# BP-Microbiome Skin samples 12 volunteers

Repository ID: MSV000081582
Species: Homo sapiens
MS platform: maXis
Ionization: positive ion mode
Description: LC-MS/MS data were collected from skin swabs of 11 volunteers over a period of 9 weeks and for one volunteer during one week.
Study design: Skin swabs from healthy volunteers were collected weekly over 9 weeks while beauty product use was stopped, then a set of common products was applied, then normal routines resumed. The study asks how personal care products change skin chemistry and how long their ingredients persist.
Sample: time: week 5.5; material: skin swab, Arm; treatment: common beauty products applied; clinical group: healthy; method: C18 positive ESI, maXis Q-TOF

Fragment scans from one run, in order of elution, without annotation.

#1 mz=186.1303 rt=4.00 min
163.1144 = 1000, 164.1175 = 673, 143.0771 = 446, 181.1207 = 155

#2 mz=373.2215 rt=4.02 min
183.1059 = 1000, 125.0596 = 720, 175.1090 = 695, 132.0303 = 671, 179.1011 = 646, 214.1794 = 634, 320.0667 = 622, 111.0770 = 597, 137.0615 = 597, 277.2171 = 597, 355.1682 = 597, 163.1080 = 561, 364.8048 = 537, 161.1312 = 500, 371.2766 = 500, 153.0986 = 476, 245.1312 = 476, 319.2279 = 476, 371.0736 = 463, 129.0933 = 451, 337.1610 = 439, 269.0987 = 427

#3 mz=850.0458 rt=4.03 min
807.9992 = 1000, 254.1421 = 655, 808.9984 = 628, 393.2341 = 575, 782.7108 = 540, 310.1124 = 522, 407.1725 = 513, 435.2299 = 504, 238.1261 = 487, 813.2074 = 487, 388.9881 = 469, 742.4315 = 469, 473.3251 = 460, 609.3175 = 460, 437.2769 = 434, 524.1547 = 434, 614.1803 = 434, 409.2691 = 425, 460.1407 = 425, 830.1370 = 425, 307.1021 = 407, 793.2239 = 407

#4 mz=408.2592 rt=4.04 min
373.2231 = 1000, 305.2238 = 474, 125.0952 = 400, 266.1523 = 394, 204.0723 = 371, 250.1270 = 366, 175.0999 = 349, 309.1750 = 349, 157.1140 = 337, 111.0435 = 326, 138.1015 = 320, 150.1340 = 320, 365.1884 = 320, 253.1986 = 309, 220.1083 = 303, 255.1350 = 297, 258.9245 = 292, 231.1241 = 286, 176.1021 = 274, 373.2750 = 274, 379.2248 = 274, 406.2704 = 274

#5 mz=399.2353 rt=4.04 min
399.2329 = 1000, 365.2036 = 482, 189.0881 = 338, 223.1714 = 315, 274.2594 = 302, 124.1188 = 293, 263.1319 = 288, 155.0675 = 275, 309.2064 = 266, 239.1258 = 257, 193.1362 = 248, 342.2392 = 248, 374.9553 = 248, 177.1219 = 243, 309.1680 = 239, 125.0952 = 230, 129.0865 = 230, 329.1170 = 230, 139.0821 = 221, 348.1969 = 221, 355.1570 = 221, 241.1388 = 212

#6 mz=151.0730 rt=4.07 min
151.0753 = 1000, 89.0604 = 534, 107.0866 = 407, 103.0844 = 51

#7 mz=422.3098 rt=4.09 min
387.2375 = 1000, 123.0470 = 943, 181.1287 = 829, 269.1750 = 800, 321.1844 = 771, 97.1162 = 757, 189.1127 = 743, 270.1727 = 743, 247.1616 = 714, 301.0324 = 686, 230.1476 = 657, 230.9052 = 628, 386.1078 = 628, 403.2628 = 628, 185.1344 = 571, 211.1384 = 571, 376.2536 = 571, 195.1443 = 529, 241.1882 = 529, 243.1526 = 500, 388.1926 = 500, 420.2729 = 500

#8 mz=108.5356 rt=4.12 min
98.5146 = 1000, 87.0050 = 591, 97.5104 = 311

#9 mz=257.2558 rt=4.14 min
163.0752 = 1000, 212.2046 = 375, 105.0322 = 333, 164.0844 = 288, 225.0702 = 250, 239.1282 = 229, 117.0898 = 181, 189.1265 = 181, 220.2116 = 174, 191.1797 = 142, 159.0787 = 135, 242.8397 = 118, 222.1540 = 101, 225.0225 = 101, 240.1274 = 101, 223.8015 = 76, 216.1945 = 52

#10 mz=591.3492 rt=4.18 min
278.1925 = 1000, 233.1292 = 110, 279.1912 = 110, 514.8124 = 110, 225.1299 = 107, 323.2185 = 107, 554.2820 = 107, 533.0951 = 103, 127.0753 = 102, 412.2831 = 102, 413.1635 = 98, 193.0893 = 97, 529.1322 = 97, 155.0997 = 95, 178.0731 = 95, 253.1545 = 95, 142.9441 = 91, 199.0937 = 90, 159.1189 = 88, 391.1989 = 88, 192.0907 = 86, 335.1457 = 86

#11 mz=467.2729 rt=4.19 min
467.2686 = 1000, 449.2613 = 611, 465.2411 = 611, 157.1290 = 563, 292.1996 = 500, 388.9570 = 500, 465.2938 = 484, 380.2051 = 413, 433.2625 = 413, 251.1206 = 405, 407.0003 = 397, 105.0720 = 357, 181.0967 = 341, 305.1337 = 341, 330.9518 = 341, 257.1810 = 333, 450.2504 = 325, 349.1585 = 302, 321.2416 = 294, 184.1296 = 270, 305.0504 = 262, 278.1846 = 254

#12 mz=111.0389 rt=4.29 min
79.0214 = 1000, 96.0046 = 800, 99.8564 = 347, 99.1049 = 187
